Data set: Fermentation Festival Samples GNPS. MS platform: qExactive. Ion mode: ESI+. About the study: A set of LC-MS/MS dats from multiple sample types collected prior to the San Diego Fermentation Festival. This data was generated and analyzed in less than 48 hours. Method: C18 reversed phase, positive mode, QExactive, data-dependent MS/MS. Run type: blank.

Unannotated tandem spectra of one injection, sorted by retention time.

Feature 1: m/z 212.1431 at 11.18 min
212.143 ... 100
120.081 ... 28
181.101 ... 28
139.987 ... 4

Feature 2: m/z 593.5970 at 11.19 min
310.310 ... 100
309.326 ... 22
327.336 ... 14

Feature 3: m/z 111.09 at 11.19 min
111.092 ... 100
106.015 ... 2
102.957 ... 1

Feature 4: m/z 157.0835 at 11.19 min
115.964 ... 100
157.084 ... 34
133.975 ... 18

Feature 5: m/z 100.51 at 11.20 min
100.076 ... 100
100.051 ... 17
100.113 ... 7
100.040 ... 4

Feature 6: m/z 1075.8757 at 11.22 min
229.001 ... 100
601.483 ... 42
213.006 ... 41
247.011 ... 29
214.986 ... 29
769.683 ... 27
171.013 ... 27
267.089 ... 24
197.011 ... 22
281.105 ... 21
254.999 ... 19
254.962 ... 17
232.996 ... 16
283.084 ... 14
433.298 ... 14
297.100 ... 14
325.077 ... 14
435.275 ... 13
198.990 ... 8
240.983 ... 8
239.112 ... 7
147.120 ... 7

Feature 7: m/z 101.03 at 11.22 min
101.071 ... 100
101.035 ... 81
101.108 ... 24
101.079 ... 13

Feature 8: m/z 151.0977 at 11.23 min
151.098 ... 100
111.079 ... 77
110.072 ... 44
124.087 ... 12
134.071 ... 10
109.076 ... 8
107.086 ... 6
109.065 ... 3
123.080 ... 3

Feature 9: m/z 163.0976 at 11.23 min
163.098 ... 100
122.071 ... 35
136.087 ... 17
123.079 ... 16
105.034 ... 9
146.071 ... 7
121.076 ... 7
140.082 ... 4
132.080 ... 3
145.064 ... 3
119.061 ... 2
110.072 ... 2
106.065 ... 2
130.065 ... 1
107.061 ... 1

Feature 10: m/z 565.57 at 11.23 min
310.310 ... 100
282.279 ... 91
309.326 ... 21
281.295 ... 20
299.305 ... 14
327.336 ... 14

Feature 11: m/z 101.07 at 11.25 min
101.071 ... 100
101.035 ... 73
101.108 ... 29
101.079 ... 14

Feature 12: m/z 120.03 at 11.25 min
105.070 ... 100
115.871 ... 4

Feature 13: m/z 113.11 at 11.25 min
113.107 ... 100
102.955 ... 3

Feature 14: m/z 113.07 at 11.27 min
113.090 ... 100
113.107 ... 94
113.071 ... 59
113.060 ... 17
113.084 ... 16

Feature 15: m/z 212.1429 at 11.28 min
212.143 ... 100
120.081 ... 32
181.101 ... 30
197.132 ... 5
170.191 ... 4
119.060 ... 3
121.065 ... 2

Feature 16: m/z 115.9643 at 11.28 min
115.964 ... 100
104.862 ... 22

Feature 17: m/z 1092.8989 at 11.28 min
601.485 ... 100
229.001 ... 87
769.674 ... 59
213.007 ... 38
247.011 ... 27
267.090 ... 24
197.012 ... 23
214.985 ... 21
281.105 ... 20
171.013 ... 13
435.278 ... 12
325.077 ... 11
297.100 ... 10
283.084 ... 10
409.172 ... 9
433.295 ... 9
268.977 ... 9
391.302 ... 9
232.996 ... 8
240.983 ... 7
274.990 ... 7
254.962 ... 7

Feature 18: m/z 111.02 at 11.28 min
106.015 ... 100

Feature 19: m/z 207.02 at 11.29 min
115.964 ... 100
133.975 ... 19
184.001 ... 11
165.991 ... 8
192.146 ... 7
116.972 ... 6

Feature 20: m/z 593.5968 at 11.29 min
310.310 ... 100
309.326 ... 23
327.336 ... 13

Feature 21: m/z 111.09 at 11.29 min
111.092 ... 100
102.956 ... 1
106.015 ... 1

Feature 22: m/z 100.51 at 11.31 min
100.076 ... 100
100.051 ... 16
100.112 ... 8
100.040 ... 3

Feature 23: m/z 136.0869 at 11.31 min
136.087 ... 100
109.076 ... 31
119.061 ... 9
109.011 ... 2
121.064 ... 2
121.101 ... 2
107.061 ... 2

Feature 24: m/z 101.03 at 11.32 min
101.071 ... 100
101.035 ... 80
101.108 ... 21

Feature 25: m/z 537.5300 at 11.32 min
282.279 ... 100
281.295 ... 21
299.305 ... 14

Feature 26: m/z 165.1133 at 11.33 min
165.114 ... 100
124.087 ... 73
148.087 ... 36
122.072 ... 17
123.067 ... 13
123.092 ... 12
125.095 ... 12
111.092 ... 11
107.061 ... 9
137.096 ... 9
111.079 ... 7
138.103 ... 6
124.051 ... 6
137.060 ... 6
109.076 ... 6
122.023 ... 5
119.086 ... 5
110.072 ... 5
150.103 ... 5
121.077 ... 4
116.972 ... 4
123.080 ... 4

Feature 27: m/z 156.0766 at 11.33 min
110.072 ... 100
139.074 ... 22
114.066 ... 14
156.080 ... 10

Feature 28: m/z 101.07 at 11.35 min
101.071 ... 100
101.035 ... 74
101.108 ... 28
101.079 ... 14

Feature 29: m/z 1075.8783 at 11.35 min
229.001 ... 100
601.486 ... 65
769.673 ... 37
214.986 ... 36
213.006 ... 31
247.012 ... 24
171.014 ... 22
267.090 ... 21
325.076 ... 20
197.011 ... 18
281.105 ... 17
254.963 ... 17
240.983 ... 17
283.083 ... 15
232.996 ... 15
254.999 ... 14
239.112 ... 9
451.273 ... 8
435.275 ... 8
256.978 ... 6
433.298 ... 5
729.971 ... 5

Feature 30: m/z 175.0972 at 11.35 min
175.098 ... 100
134.071 ... 25
148.087 ... 23
135.079 ... 15
158.071 ... 6
107.061 ... 5

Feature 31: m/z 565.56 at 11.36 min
310.310 ... 100
282.279 ... 99
309.326 ... 22
281.295 ... 22
299.305 ... 12
327.337 ... 9

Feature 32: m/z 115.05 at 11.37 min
115.050 ... 100
115.095 ... 76
115.087 ... 29
115.123 ... 27
115.076 ... 23

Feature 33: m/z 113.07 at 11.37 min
113.071 ... 100
100.957 ... 5

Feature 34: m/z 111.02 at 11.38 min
102.957 ... 100
106.015 ... 81

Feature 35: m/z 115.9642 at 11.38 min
116.144 ... 100
115.964 ... 25
116.107 ... 24
116.071 ... 6

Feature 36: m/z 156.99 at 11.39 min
115.964 ... 100
133.974 ... 21

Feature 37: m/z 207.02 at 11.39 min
115.964 ... 100
133.975 ... 23
184.001 ... 11
165.991 ... 7
116.972 ... 6
192.146 ... 6

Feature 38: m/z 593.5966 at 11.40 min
310.310 ... 100
309.326 ... 20
327.336 ... 12

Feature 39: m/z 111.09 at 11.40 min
111.092 ... 100
102.957 ... 1
106.015 ... 1

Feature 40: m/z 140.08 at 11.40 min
116.972 ... 100
140.082 ... 28
122.071 ... 19
123.092 ... 5

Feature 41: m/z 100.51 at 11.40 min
100.076 ... 100
100.051 ... 15
100.112 ... 5
100.040 ... 5
100.957 ... 1

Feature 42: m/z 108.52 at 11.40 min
108.081 ... 100
108.056 ... 60

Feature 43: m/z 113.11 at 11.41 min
113.107 ... 100
100.957 ... 2
106.852 ... 2

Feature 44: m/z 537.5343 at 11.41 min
282.279 ... 100
281.295 ... 19
299.305 ... 15

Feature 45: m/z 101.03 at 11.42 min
101.071 ... 100
101.035 ... 86
101.108 ... 20
100.957 ... 1

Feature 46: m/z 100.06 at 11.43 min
100.076 ... 100
100.051 ... 19
100.112 ... 10
100.040 ... 6

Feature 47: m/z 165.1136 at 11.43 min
165.113 ... 100
124.087 ... 65
148.087 ... 37
122.071 ... 19
125.095 ... 15
107.061 ... 13
123.067 ... 12
111.092 ... 11
123.092 ... 11
122.023 ... 11
138.103 ... 8
111.080 ... 7
116.972 ... 7
137.096 ... 5
124.051 ... 5
110.071 ... 5
137.060 ... 5
119.086 ... 4
147.080 ... 4
109.076 ... 4
109.101 ... 4
123.080 ... 4

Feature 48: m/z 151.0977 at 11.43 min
151.098 ... 100
111.079 ... 71
110.072 ... 45
124.087 ... 14
134.071 ... 10
109.076 ... 8
107.086 ... 6

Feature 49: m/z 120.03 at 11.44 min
105.070 ... 100

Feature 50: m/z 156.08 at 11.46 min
110.072 ... 100
139.074 ... 23
114.067 ... 10
156.079 ... 9

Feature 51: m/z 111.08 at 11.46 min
106.015 ... 100
102.956 ... 39

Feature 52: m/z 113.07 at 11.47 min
113.071 ... 100
111.092 ... 4

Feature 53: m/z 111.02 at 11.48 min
111.092 ... 100
110.071 ... 4
111.067 ... 2
111.056 ... 1

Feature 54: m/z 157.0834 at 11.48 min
115.964 ... 100
157.084 ... 58
133.975 ... 19
111.075 ... 5

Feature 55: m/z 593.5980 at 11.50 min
310.310 ... 100
309.326 ... 22
327.337 ... 14

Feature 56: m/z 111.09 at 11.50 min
111.092 ... 100
111.067 ... 4
111.056 ... 3
110.072 ... 2
111.045 ... 1

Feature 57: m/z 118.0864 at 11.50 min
118.086 ... 100
100.112 ... 49

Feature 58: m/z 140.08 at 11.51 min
116.972 ... 100
140.082 ... 21
122.071 ... 9

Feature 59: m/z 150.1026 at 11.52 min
150.102 ... 100
109.076 ... 18
110.084 ... 14
133.076 ... 12
110.060 ... 3
123.092 ... 3
108.905 ... 1

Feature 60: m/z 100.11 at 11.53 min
100.112 ... 100
100.076 ... 24
100.051 ... 2

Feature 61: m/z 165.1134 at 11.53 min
165.113 ... 100
148.087 ... 65
107.061 ... 23
124.087 ... 20

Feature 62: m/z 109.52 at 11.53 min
109.076 ... 100
109.101 ... 1

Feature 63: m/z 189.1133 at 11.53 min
189.113 ... 100
148.087 ... 64
107.061 ... 41
121.973 ... 3
